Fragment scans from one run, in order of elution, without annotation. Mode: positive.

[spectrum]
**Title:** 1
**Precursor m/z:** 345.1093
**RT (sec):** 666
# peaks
115.037 (7); 152.956 (7); 156.138 (45); 163.071 (9); 175.106 (5); 176.943 (6);
209.094 (7); 229.034 (7); 246.042 (6); 271.115 (7); 272.858 (7); 287.315 (6);
289.258 (9); 311.193 (6); 312.230 (7); 313.208 (6); 343.214 (12); 345.106 (100)

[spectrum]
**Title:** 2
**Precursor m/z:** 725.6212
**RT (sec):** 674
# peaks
135.004 (8); 172.122 (8); 254.918 (10); 273.174 (11); 319.225 (9); 374.302 (100);
375.305 (47); 376.314 (9); 378.823 (9); 427.920 (10); 514.083 (9); 535.810 (8);
572.878 (7); 583.511 (9); 594.373 (8); 653.448 (7); 667.097 (7); 670.891 (10)

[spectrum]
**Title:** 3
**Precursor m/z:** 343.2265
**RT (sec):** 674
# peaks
163.075 (13); 252.120 (9); 256.264 (7); 263.902 (7); 264.899 (7); 267.982 (9);
270.235 (9); 273.182 (9); 273.911 (8); 288.978 (12); 295.192 (7); 303.265 (9);
304.253 (7); 311.172 (6); 323.255 (8); 323.721 (9); 341.243 (7); 343.223 (100)

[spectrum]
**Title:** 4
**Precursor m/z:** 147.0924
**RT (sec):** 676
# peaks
104.006 (13); 106.003 (17); 116.968 (10); 120.081 (13); 121.965 (12); 124.015 (21);
128.952 (15); 132.067 (13); 134.095 (48); 134.154 (7); 135.103 (100); 136.105 (16);
144.979 (9); 147.090 (15)

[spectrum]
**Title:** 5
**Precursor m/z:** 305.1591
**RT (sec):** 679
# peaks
105.066 (13); 107.085 (10); 138.136 (15); 147.115 (14); 201.159 (11); 211.035 (11);
220.989 (10); 223.921 (10); 229.187 (10); 235.986 (10); 285.241 (10); 287.181 (11);
289.167 (11); 294.713 (13); 298.955 (10); 303.195 (11); 303.238 (27); 305.157 (100)

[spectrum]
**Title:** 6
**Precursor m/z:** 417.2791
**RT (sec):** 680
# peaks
135.004 (11); 149.021 (10); 184.077 (13); 185.079 (12); 186.994 (17); 232.077 (11);
264.261 (10); 278.954 (13); 279.233 (13); 290.899 (12); 299.943 (13); 339.972 (10);
350.298 (15); 377.086 (12); 378.281 (13); 415.186 (13); 415.269 (11); 417.278 (100)

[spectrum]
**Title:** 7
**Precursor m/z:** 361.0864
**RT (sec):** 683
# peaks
116.054 (21); 172.114 (100); 173.115 (18); 184.076 (9); 189.051 (11); 195.167 (10);
213.021 (12); 247.252 (12); 278.286 (9); 278.894 (11); 318.290 (14); 321.283 (9);
323.298 (11); 337.123 (12); 338.916 (10); 339.026 (9); 359.200 (12); 361.086 (25)

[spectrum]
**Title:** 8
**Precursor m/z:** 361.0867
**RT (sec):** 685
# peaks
116.053 (25); 117.055 (4); 142.909 (4); 172.116 (100); 173.116 (13); 174.114 (5);
182.883 (3); 183.114 (3); 226.954 (3); 254.839 (3); 278.291 (3); 284.858 (3);
291.918 (3); 302.105 (3); 305.197 (4); 322.304 (3); 359.348 (3); 361.082 (11)

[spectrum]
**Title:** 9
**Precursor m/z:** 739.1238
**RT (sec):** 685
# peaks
116.053 (34); 172.115 (100); 173.118 (4); 174.112 (4); 299.137 (4); 388.004 (4);
399.194 (4); 401.022 (58); 402.028 (13); 403.024 (26); 404.022 (9); 405.027 (5);
419.032 (7); 421.039 (7); 556.511 (4); 582.858 (4); 716.722 (4); 739.115 (45)

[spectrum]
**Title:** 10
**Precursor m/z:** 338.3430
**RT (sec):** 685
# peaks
116.053 (27); 117.057 (4); 118.051 (7); 123.121 (4); 172.115 (100); 172.176 (5);
173.119 (24); 174.110 (6); 184.166 (3); 195.014 (4); 212.919 (4); 222.230 (3);
264.268 (3); 272.145 (3); 276.897 (3); 277.212 (3); 321.314 (3); 338.343 (6)

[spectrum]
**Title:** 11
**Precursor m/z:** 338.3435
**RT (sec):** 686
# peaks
100.074 (5); 116.053 (18); 117.055 (8); 151.140 (8); 172.088 (9); 172.115 (100);
173.117 (18); 174.109 (6); 184.885 (7); 202.950 (6); 209.120 (6); 212.199 (6);
218.867 (7); 278.251 (7); 295.202 (6); 322.140 (8); 332.216 (8); 336.295 (6)

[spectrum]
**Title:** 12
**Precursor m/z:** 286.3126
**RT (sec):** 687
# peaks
109.098 (10); 117.091 (8); 133.101 (8); 137.124 (7); 147.115 (12); 152.113 (8);
161.125 (8); 163.112 (8); 172.119 (8); 175.148 (13); 177.161 (8); 226.247 (8);
227.180 (8); 231.211 (9); 245.192 (9); 260.243 (9); 269.313 (9); 286.311 (100)

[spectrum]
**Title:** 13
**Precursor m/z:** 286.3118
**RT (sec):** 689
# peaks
125.092 (10); 129.068 (11); 131.088 (10); 143.081 (12); 149.101 (13); 162.896 (11);
163.142 (10); 165.065 (11); 175.111 (13); 181.095 (10); 183.106 (10); 213.209 (12);
267.214 (11); 268.298 (11); 269.227 (27); 271.233 (11); 284.230 (11); 286.309 (100)

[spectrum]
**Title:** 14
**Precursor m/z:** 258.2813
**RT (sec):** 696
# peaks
115.052 (70); 137.129 (73); 143.090 (100); 147.081 (63); 155.082 (81); 185.129 (78);
192.874 (54); 236.876 (49); 252.133 (94); 256.280 (73)

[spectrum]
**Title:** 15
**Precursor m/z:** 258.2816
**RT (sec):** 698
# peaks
141.978 (48); 181.151 (53); 185.113 (55); 187.070 (39); 188.059 (52); 197.915 (38);
208.266 (28); 209.192 (18); 214.913 (33); 237.079 (43); 241.153 (40); 245.032 (28);
255.869 (36); 256.266 (41); 258.278 (100)

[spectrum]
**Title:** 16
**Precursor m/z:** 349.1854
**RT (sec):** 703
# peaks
107.089 (13); 164.146 (9); 264.269 (7); 264.896 (9); 292.262 (7); 307.155 (8);
307.195 (10); 307.253 (11); 307.762 (7); 309.147 (10); 309.217 (100); 310.220 (25);
311.213 (7); 320.884 (7); 327.225 (26); 328.234 (11); 347.210 (11); 349.183 (81)

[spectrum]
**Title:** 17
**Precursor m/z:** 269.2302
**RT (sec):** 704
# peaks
97.096 (83); 105.068 (75); 108.093 (95); 109.128 (82); 116.105 (100); 131.083 (78);
143.078 (68); 145.096 (75); 157.099 (91); 157.888 (72); 158.958 (78); 165.984 (72);
169.102 (78); 184.896 (78); 185.129 (88); 189.950 (75); 206.930 (91); 256.089 (75)

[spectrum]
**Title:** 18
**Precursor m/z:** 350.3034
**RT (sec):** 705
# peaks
125.001 (6); 164.991 (7); 225.222 (7); 228.934 (6); 233.918 (7); 239.232 (7);
248.232 (6); 290.095 (6); 308.231 (8); 309.217 (100); 310.220 (28); 311.230 (8);
313.205 (6); 317.272 (7); 327.232 (25); 328.237 (7); 348.086 (6); 350.303 (23)

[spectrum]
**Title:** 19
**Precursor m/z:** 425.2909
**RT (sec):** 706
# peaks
119.085 (9); 130.963 (10); 159.023 (9); 184.071 (11); 187.146 (9); 193.162 (10);
200.914 (9); 203.143 (8); 229.064 (8); 255.214 (11); 283.235 (9); 286.311 (11);
313.174 (9); 378.172 (11); 385.175 (9); 423.273 (10); 423.383 (16); 425.285 (100)

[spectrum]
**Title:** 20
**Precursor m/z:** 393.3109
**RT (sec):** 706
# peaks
133.098 (9); 184.069 (11); 188.983 (10); 226.217 (18); 227.219 (10); 228.787 (9);
232.896 (11); 264.271 (8); 267.171 (12); 268.204 (9); 269.137 (15); 282.282 (10);
313.209 (11); 341.795 (9); 350.884 (11); 353.188 (11); 391.279 (12); 393.308 (100)

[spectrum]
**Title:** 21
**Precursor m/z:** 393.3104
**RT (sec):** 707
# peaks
139.130 (10); 146.067 (9); 154.939 (9); 181.119 (8); 226.216 (17); 270.850 (8);
282.276 (12); 283.205 (8); 332.223 (10); 339.686 (10); 342.218 (11); 347.069 (8);
349.003 (9); 360.696 (8); 370.246 (8); 373.958 (9); 391.282 (8); 393.308 (100)

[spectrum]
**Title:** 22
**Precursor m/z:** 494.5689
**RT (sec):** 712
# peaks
101.954 (15); 135.117 (26); 140.064 (14); 177.004 (16); 308.297 (15); 309.297 (15);
321.218 (22); 326.264 (15); 333.348 (15); 334.263 (64); 334.762 (40); 335.271 (25);
335.766 (24); 336.754 (20); 339.216 (20); 455.208 (15); 492.300 (20); 494.568 (100)

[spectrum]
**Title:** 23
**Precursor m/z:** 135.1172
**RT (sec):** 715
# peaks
93.056 (16); 93.069 (26); 105.033 (23); 106.062 (28); 107.067 (23); 107.089 (22);
120.082 (47); 121.088 (100); 121.153 (11); 122.090 (22); 122.923 (10)

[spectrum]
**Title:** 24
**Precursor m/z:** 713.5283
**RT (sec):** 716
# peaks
172.121 (9); 184.076 (10); 262.920 (9); 272.247 (10); 288.920 (9); 304.944 (9);
315.007 (11); 343.688 (10); 366.271 (15); 370.242 (9); 381.232 (10); 396.296 (11);
399.186 (18); 399.240 (100); 400.238 (48); 417.250 (20); 418.258 (16); 557.915 (9)

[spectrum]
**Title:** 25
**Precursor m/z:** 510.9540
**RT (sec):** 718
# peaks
97.106 (6); 266.285 (8); 310.309 (9); 328.321 (7); 346.761 (5); 347.294 (38);
347.362 (5); 347.429 (5); 347.795 (20); 348.294 (7); 354.267 (13); 355.264 (5);
356.304 (11); 356.798 (11); 366.267 (40); 367.270 (8); 372.281 (5); 510.950 (100)

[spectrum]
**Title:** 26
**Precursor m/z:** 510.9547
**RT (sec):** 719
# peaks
185.118 (15); 310.310 (18); 328.315 (15); 336.259 (12); 347.293 (61); 347.802 (15);
347.956 (11); 350.303 (13); 354.264 (12); 356.291 (19); 356.802 (15); 366.265 (35);
367.271 (18); 384.277 (21); 503.154 (11); 508.577 (10); 509.309 (14); 510.950 (100)

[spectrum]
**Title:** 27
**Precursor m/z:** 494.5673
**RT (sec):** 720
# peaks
145.078 (10); 238.260 (9); 241.119 (8); 250.023 (9); 270.231 (8); 335.208 (9);
347.796 (11); 349.286 (9); 350.301 (13); 351.320 (8); 352.941 (9); 354.190 (8);
354.262 (8); 429.218 (10); 457.326 (8); 467.709 (10); 492.321 (8); 494.562 (100)

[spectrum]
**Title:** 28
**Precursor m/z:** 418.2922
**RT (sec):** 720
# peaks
254.242 (6); 256.270 (9); 262.259 (10); 283.208 (7); 293.144 (8); 329.259 (10);
337.262 (8); 346.317 (7); 350.304 (100); 351.303 (36); 351.984 (10); 352.309 (11);
353.378 (6); 355.169 (8); 397.029 (8); 412.225 (12); 415.188 (7); 416.255 (6)

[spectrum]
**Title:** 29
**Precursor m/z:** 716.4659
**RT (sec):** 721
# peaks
172.113 (39); 184.076 (10); 271.227 (8); 293.147 (8); 337.284 (9); 350.302 (48);
387.252 (8); 389.313 (12); 391.325 (10); 392.107 (8); 393.054 (100); 393.219 (12);
401.275 (9); 528.181 (9); 599.221 (8); 604.234 (8); 639.462 (8); 676.288 (9)

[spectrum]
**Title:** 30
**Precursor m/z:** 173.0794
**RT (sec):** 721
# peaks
117.059 (13); 130.008 (7); 130.967 (10); 132.001 (9); 132.074 (5); 133.074 (14);
145.080 (8); 146.084 (9); 149.082 (11); 173.080 (100)

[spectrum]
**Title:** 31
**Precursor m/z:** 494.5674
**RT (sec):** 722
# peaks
196.041 (8); 197.890 (9); 219.928 (6); 242.277 (8); 288.916 (9); 289.147 (9);
324.287 (8); 333.188 (10); 349.751 (6); 350.314 (7); 369.201 (9); 393.053 (9);
417.303 (6); 451.230 (7); 471.275 (9); 477.343 (7); 485.917 (8); 494.564 (100)

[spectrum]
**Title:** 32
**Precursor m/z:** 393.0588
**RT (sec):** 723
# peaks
116.053 (36); 151.132 (9); 172.115 (92); 173.117 (13); 188.967 (12); 204.089 (11);
243.129 (7); 303.188 (6); 321.230 (6); 329.999 (8); 348.999 (8); 350.023 (7);
350.305 (18); 351.298 (11); 355.266 (7); 390.100 (7); 391.312 (7); 393.056 (100)

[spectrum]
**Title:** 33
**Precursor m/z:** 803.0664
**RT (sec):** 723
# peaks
116.053 (29); 117.057 (6); 151.154 (3); 172.115 (66); 173.120 (9); 174.113 (4);
184.074 (13); 350.302 (5); 432.994 (100); 433.995 (31); 434.993 (45); 435.995 (5);
436.991 (5); 471.107 (28); 472.107 (7); 473.099 (14); 474.110 (4); 509.159 (3)

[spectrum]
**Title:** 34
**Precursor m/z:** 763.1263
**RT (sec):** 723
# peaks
116.053 (10); 172.115 (34); 173.117 (4); 188.971 (3); 204.085 (7); 252.901 (2);
331.154 (2); 351.309 (2); 370.372 (2); 393.055 (100); 393.207 (3); 394.056 (16);
394.329 (3); 395.055 (18); 396.058 (5); 429.078 (3); 455.846 (3); 573.359 (2)

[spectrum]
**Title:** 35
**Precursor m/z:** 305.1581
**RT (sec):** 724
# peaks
129.981 (11); 150.944 (9); 177.169 (11); 181.124 (6); 200.854 (6); 209.112 (7);
220.882 (5); 243.204 (8); 245.967 (7); 262.188 (7); 268.161 (7); 269.225 (8);
271.230 (6); 272.185 (11); 285.218 (8); 287.235 (6); 303.154 (9); 305.157 (100)

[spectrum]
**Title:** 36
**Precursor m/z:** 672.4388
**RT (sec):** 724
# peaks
107.973 (11); 133.089 (11); 150.978 (14); 184.074 (12); 211.140 (11); 266.180 (13);
271.243 (11); 276.923 (13); 329.327 (11); 343.224 (12); 345.116 (16); 350.266 (13);
357.201 (11); 391.064 (11); 440.882 (12); 577.551 (11); 636.105 (11); 672.437 (100)

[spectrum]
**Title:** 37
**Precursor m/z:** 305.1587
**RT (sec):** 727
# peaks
177.174 (13); 217.873 (10); 222.159 (7); 227.176 (6); 255.071 (10); 257.051 (14);
265.204 (8); 303.234 (12); 305.157 (100)

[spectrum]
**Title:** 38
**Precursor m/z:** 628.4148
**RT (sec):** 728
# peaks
94.022 (11); 134.999 (9); 173.081 (14); 287.241 (9); 310.222 (10); 336.937 (10);
338.272 (11); 345.281 (11); 359.201 (9); 435.313 (10); 516.310 (9); 565.405 (8);
578.680 (10); 621.314 (11); 625.040 (10); 625.399 (11); 626.477 (9); 628.410 (100)

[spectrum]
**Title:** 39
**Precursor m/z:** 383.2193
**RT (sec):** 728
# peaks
116.053 (20); 117.054 (5); 132.088 (5); 156.137 (9); 167.993 (5); 172.115 (100);
173.115 (9); 173.136 (5); 177.161 (5); 238.113 (5); 238.199 (4); 241.197 (4);
244.917 (6); 341.246 (4); 343.257 (4); 381.265 (5); 381.303 (8); 383.217 (60)

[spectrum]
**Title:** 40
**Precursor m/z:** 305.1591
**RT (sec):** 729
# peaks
106.074 (9); 120.980 (7); 121.100 (11); 144.884 (9); 156.100 (8); 172.129 (9);
174.961 (11); 236.922 (6); 247.208 (8); 274.132 (9); 275.164 (8); 284.936 (6);
285.208 (6); 288.234 (5); 303.227 (5); 305.158 (100)

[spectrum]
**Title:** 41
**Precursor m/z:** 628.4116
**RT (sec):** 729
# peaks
135.004 (9); 214.181 (9); 226.954 (11); 255.071 (11); 267.139 (10); 309.189 (9);
327.196 (9); 337.269 (18); 343.143 (10); 344.275 (9); 375.271 (15); 415.018 (10);
417.165 (10); 471.102 (10); 519.454 (10); 560.179 (10); 625.418 (9); 628.407 (100)

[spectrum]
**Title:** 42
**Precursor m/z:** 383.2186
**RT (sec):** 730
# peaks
116.053 (25); 117.052 (9); 122.938 (8); 135.002 (9); 139.135 (8); 149.055 (8);
168.039 (8); 172.115 (93); 173.118 (22); 234.951 (10); 268.112 (7); 269.133 (7);
327.225 (7); 364.334 (7); 368.307 (7); 369.339 (7); 381.314 (8); 383.218 (100)

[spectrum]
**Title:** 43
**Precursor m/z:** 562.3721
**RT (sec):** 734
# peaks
135.002 (12); 135.078 (11); 180.134 (10); 220.932 (10); 223.145 (11); 257.278 (14);
286.308 (12); 425.757 (12); 454.279 (12); 497.341 (11); 502.431 (12); 517.853 (11);
559.440 (27); 559.479 (12); 560.301 (13); 560.385 (11); 560.434 (27); 562.367 (100)

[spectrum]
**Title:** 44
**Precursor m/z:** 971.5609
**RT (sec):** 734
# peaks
162.051 (5); 310.025 (6); 330.914 (5); 335.256 (100); 336.256 (23); 337.103 (9);
337.263 (13); 350.300 (6); 380.179 (7); 404.915 (5); 422.339 (6); 440.138 (6);
522.610 (7); 536.916 (6); 604.506 (5); 659.283 (7); 717.819 (5); 785.649 (5)

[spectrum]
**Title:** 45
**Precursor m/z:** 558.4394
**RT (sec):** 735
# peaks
102.089 (6); 103.099 (6); 125.128 (6); 129.142 (5); 166.939 (5); 196.116 (5);
252.123 (5); 256.263 (100); 257.265 (23); 258.265 (6); 270.172 (7); 270.978 (6);
303.181 (5); 311.190 (5); 433.848 (5); 538.486 (5); 556.482 (6); 558.435 (92)

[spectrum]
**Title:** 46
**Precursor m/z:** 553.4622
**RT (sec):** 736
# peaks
102.087 (14); 172.116 (17); 216.922 (14); 243.129 (12); 256.260 (14); 264.267 (17);
305.810 (15); 311.127 (20); 325.840 (15); 327.207 (12); 354.321 (15); 469.190 (13);
519.512 (15); 536.499 (27); 550.631 (25); 551.555 (18); 551.629 (19); 553.454 (100)

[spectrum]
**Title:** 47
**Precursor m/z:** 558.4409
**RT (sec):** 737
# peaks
102.092 (6); 146.101 (3); 212.233 (5); 220.078 (3); 220.867 (3); 220.935 (3);
227.080 (3); 236.962 (3); 256.263 (100); 257.266 (18); 275.270 (4); 285.185 (4);
288.951 (3); 310.218 (4); 344.840 (3); 412.063 (3); 556.457 (3); 558.436 (60)

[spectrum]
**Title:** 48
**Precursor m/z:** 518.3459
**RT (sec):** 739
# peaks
157.079 (63); 226.944 (57); 230.062 (57); 243.843 (76); 270.313 (60); 282.044 (58);
308.185 (65); 374.971 (57); 429.750 (68); 452.127 (68); 477.339 (58); 478.329 (83);
509.024 (57); 515.397 (85); 515.845 (60); 516.348 (76); 516.385 (100); 516.449 (60)

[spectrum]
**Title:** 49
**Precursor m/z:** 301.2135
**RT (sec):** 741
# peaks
123.115 (11); 138.141 (11); 150.128 (10); 181.154 (10); 182.891 (10); 186.102 (12);
186.918 (12); 196.186 (15); 239.238 (12); 240.244 (13); 244.157 (10); 257.245 (12);
258.252 (38); 259.248 (10); 259.290 (12); 261.181 (13); 283.179 (12); 301.212 (100)

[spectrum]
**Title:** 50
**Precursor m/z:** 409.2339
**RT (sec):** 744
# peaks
156.133 (5); 184.076 (9); 189.021 (5); 198.138 (7); 200.953 (4); 221.175 (6);
225.057 (5); 250.175 (5); 264.266 (9); 272.204 (5); 341.210 (4); 348.285 (5);
379.741 (6); 387.161 (5); 389.259 (5); 406.346 (4); 407.344 (5); 409.232 (100)

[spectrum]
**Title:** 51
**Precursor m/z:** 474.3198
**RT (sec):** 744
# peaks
116.053 (63); 135.002 (77); 184.891 (78); 234.189 (67); 243.952 (76); 266.167 (59);
277.211 (61); 321.333 (70); 353.299 (68); 399.197 (60); 403.259 (83); 427.364 (82);
430.299 (60); 471.097 (100); 472.269 (81); 472.343 (58); 472.375 (89); 472.486 (98)

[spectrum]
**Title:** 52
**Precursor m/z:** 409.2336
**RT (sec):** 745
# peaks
110.138 (12); 134.999 (20); 146.101 (11); 165.108 (13); 184.073 (30); 201.165 (11);
221.173 (31); 250.168 (22); 264.269 (11); 282.277 (17); 288.247 (11); 348.294 (12);
350.276 (13); 378.261 (14); 388.286 (12); 389.247 (12); 407.362 (15); 409.232 (100)

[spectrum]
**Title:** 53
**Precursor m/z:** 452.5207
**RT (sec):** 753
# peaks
97.098 (10); 171.126 (13); 206.103 (12); 213.128 (11); 213.160 (10); 228.275 (13);
238.865 (14); 243.849 (12); 247.014 (11); 251.974 (10); 260.069 (13); 264.271 (11);
413.268 (16); 435.366 (13); 437.349 (12); 449.385 (19); 450.401 (26); 452.518 (100)

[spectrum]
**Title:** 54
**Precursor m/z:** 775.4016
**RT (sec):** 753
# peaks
116.053 (24); 118.046 (3); 172.116 (79); 173.118 (17); 174.112 (3); 184.071 (5);
185.996 (2); 311.281 (2); 399.194 (100); 399.301 (2); 400.088 (2); 400.196 (33);
401.189 (17); 402.194 (6); 440.220 (2); 464.349 (3); 773.425 (2); 775.395 (2)

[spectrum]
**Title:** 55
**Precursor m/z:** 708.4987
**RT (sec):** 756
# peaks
116.053 (20); 117.054 (10); 117.072 (3); 172.114 (52); 173.117 (9); 174.109 (8);
184.076 (11); 185.077 (5); 306.977 (3); 309.976 (4); 399.192 (100); 400.193 (19);
401.189 (15); 404.915 (3); 528.460 (4); 705.507 (8); 705.575 (5); 706.520 (8)

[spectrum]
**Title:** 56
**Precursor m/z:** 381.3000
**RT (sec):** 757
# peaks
107.087 (8); 107.968 (6); 109.101 (23); 118.047 (7); 125.001 (7); 128.955 (7);
149.130 (6); 150.131 (6); 174.109 (7); 178.012 (7); 186.222 (7); 195.133 (7);
281.182 (7); 308.797 (5); 317.144 (7); 352.171 (7); 379.299 (5); 381.296 (100)

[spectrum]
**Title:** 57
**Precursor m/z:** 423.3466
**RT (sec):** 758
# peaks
135.004 (12); 158.963 (12); 167.995 (10); 169.987 (14); 184.070 (13); 199.143 (10);
202.990 (11); 227.179 (14); 340.314 (10); 361.233 (12); 377.198 (11); 398.371 (11);
402.792 (13); 406.335 (17); 407.340 (13); 420.362 (13); 421.360 (13); 423.349 (100)

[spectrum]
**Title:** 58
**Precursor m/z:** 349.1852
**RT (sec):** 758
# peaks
167.142 (5); 167.993 (6); 184.883 (6); 186.833 (5); 192.935 (6); 210.940 (7);
256.264 (9); 264.271 (5); 306.242 (7); 306.275 (24); 307.283 (7); 311.234 (10);
318.155 (7); 329.250 (7); 329.284 (6); 347.240 (7); 347.288 (6); 349.182 (100)

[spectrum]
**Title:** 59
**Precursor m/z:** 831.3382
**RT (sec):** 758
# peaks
116.052 (12); 124.998 (5); 140.143 (5); 158.963 (4); 172.115 (34); 173.119 (7);
184.073 (28); 339.290 (4); 382.066 (6); 384.063 (7); 416.193 (4); 439.133 (100);
439.521 (5); 440.134 (27); 441.131 (44); 442.138 (7); 443.128 (4); 828.712 (5)

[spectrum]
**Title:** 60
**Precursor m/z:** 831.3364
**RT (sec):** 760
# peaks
116.051 (13); 124.997 (16); 139.152 (7); 172.117 (26); 173.120 (19); 184.072 (68);
204.097 (7); 226.955 (14); 382.054 (10); 415.186 (13); 416.181 (8); 439.133 (100);
440.134 (46); 441.131 (63); 442.132 (10); 443.113 (14); 447.363 (8); 652.591 (10)

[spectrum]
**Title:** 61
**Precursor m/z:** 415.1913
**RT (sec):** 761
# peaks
116.054 (6); 118.047 (1); 135.004 (2); 172.115 (26); 173.117 (3); 174.112 (1);
184.078 (2); 243.075 (2); 264.271 (2); 278.293 (1); 287.077 (1); 298.267 (2);
300.145 (2); 303.016 (1); 328.764 (2); 394.270 (1); 413.282 (1); 415.188 (100)

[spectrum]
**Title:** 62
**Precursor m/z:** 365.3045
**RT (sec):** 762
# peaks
107.083 (6); 118.071 (5); 162.049 (5); 170.996 (4); 175.127 (5); 252.879 (6);
264.271 (9); 265.275 (4); 284.291 (5); 292.027 (4); 295.213 (7); 301.275 (5);
323.209 (4); 323.291 (5); 327.236 (5); 363.250 (6); 363.281 (5); 365.301 (100)

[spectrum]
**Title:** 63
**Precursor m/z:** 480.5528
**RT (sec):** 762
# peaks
167.992 (7); 172.114 (6); 190.914 (6); 227.203 (6); 250.187 (8); 254.289 (6);
255.277 (7); 257.272 (6); 262.930 (8); 321.298 (6); 364.862 (6); 415.180 (8);
439.131 (16); 440.133 (11); 478.304 (6); 478.339 (12); 478.439 (8); 480.550 (100)

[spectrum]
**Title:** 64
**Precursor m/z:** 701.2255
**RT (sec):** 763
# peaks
116.058 (10); 172.116 (22); 184.073 (100); 185.078 (15); 244.973 (9); 299.992 (20);
318.006 (23); 319.021 (11); 320.004 (13); 439.130 (12); 471.105 (14); 473.108 (10);
498.901 (10); 561.519 (11); 562.544 (11); 563.537 (11); 586.158 (14); 701.223 (24)

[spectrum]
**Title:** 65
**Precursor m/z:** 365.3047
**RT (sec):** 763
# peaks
100.984 (5); 111.120 (7); 117.067 (10); 147.113 (6); 149.019 (4); 158.968 (8);
184.075 (4); 185.139 (5); 203.168 (4); 215.178 (4); 226.953 (4); 241.197 (4);
264.268 (14); 265.268 (5); 284.294 (4); 304.257 (5); 308.042 (5); 365.301 (100)

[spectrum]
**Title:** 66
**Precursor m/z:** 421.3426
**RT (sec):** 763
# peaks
117.057 (5); 172.115 (9); 173.120 (5); 184.077 (5); 185.126 (6); 204.080 (5);
216.922 (5); 254.054 (5); 254.249 (6); 299.993 (5); 310.305 (15); 318.010 (8);
382.075 (19); 382.138 (5); 400.087 (10); 401.083 (5); 419.326 (5); 421.339 (100)

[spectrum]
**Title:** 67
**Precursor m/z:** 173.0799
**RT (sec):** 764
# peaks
119.955 (6); 145.073 (6); 159.097 (7); 173.079 (100)

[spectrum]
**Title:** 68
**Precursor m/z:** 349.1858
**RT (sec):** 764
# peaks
135.110 (4); 159.118 (6); 184.075 (22); 184.099 (7); 229.064 (8); 264.263 (10);
309.221 (8); 310.227 (10); 311.230 (15); 324.330 (6); 331.157 (6); 347.104 (10);
347.199 (4); 347.266 (5); 347.303 (6); 349.184 (100)

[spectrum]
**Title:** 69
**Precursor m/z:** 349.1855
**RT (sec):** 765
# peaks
119.087 (5); 164.148 (5); 177.169 (8); 184.073 (12); 185.078 (5); 206.893 (4);
211.140 (5); 217.198 (6); 236.240 (5); 264.269 (4); 272.234 (5); 305.289 (5);
311.220 (6); 315.265 (5); 327.200 (5); 327.232 (5); 347.295 (3); 349.184 (100)

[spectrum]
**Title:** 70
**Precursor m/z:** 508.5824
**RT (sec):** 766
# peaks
107.966 (15); 160.966 (13); 164.148 (11); 182.117 (14); 232.999 (11); 255.933 (10);
256.911 (12); 259.126 (9); 270.317 (12); 285.336 (13); 302.960 (10); 336.247 (10);
422.286 (14); 429.944 (11); 456.832 (14); 465.328 (10); 506.473 (32); 508.579 (100)

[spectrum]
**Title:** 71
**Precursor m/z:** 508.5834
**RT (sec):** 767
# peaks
121.098 (9); 135.004 (11); 150.126 (11); 169.060 (10); 190.120 (12); 216.916 (11);
274.129 (12); 285.295 (9); 300.191 (9); 302.794 (10); 313.219 (10); 321.069 (11);
357.916 (10); 382.298 (10); 406.294 (14); 485.307 (9); 506.464 (14); 508.582 (100)

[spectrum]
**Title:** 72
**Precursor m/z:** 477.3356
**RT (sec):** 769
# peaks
107.048 (17); 135.002 (19); 153.131 (16); 158.960 (11); 173.115 (12); 225.168 (14);
226.939 (11); 256.299 (11); 270.973 (11); 271.981 (13); 351.260 (12); 352.907 (11);
433.318 (11); 433.354 (11); 439.130 (15); 475.211 (12); 475.321 (35); 477.332 (100)

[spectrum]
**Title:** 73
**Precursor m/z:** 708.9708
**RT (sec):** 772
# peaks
184.073 (43); 185.077 (11); 216.921 (9); 282.278 (7); 301.178 (7); 326.085 (6);
356.349 (24); 357.356 (11); 378.344 (9); 379.335 (9); 642.828 (6); 646.897 (8);
704.582 (8); 705.578 (19); 706.084 (6); 706.261 (6); 706.590 (10); 708.963 (100)

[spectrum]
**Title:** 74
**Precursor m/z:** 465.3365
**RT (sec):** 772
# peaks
110.105 (12); 177.110 (10); 217.112 (10); 218.952 (9); 242.847 (10); 260.956 (11);
288.092 (9); 356.216 (9); 378.288 (9); 426.291 (11); 427.299 (10); 447.320 (11);
462.420 (10); 463.166 (9); 463.256 (11); 463.317 (14); 463.419 (13); 465.333 (100)

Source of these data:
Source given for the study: mixed oral bacterial isolates
MS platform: maXis
Material: biofilm extract
Study: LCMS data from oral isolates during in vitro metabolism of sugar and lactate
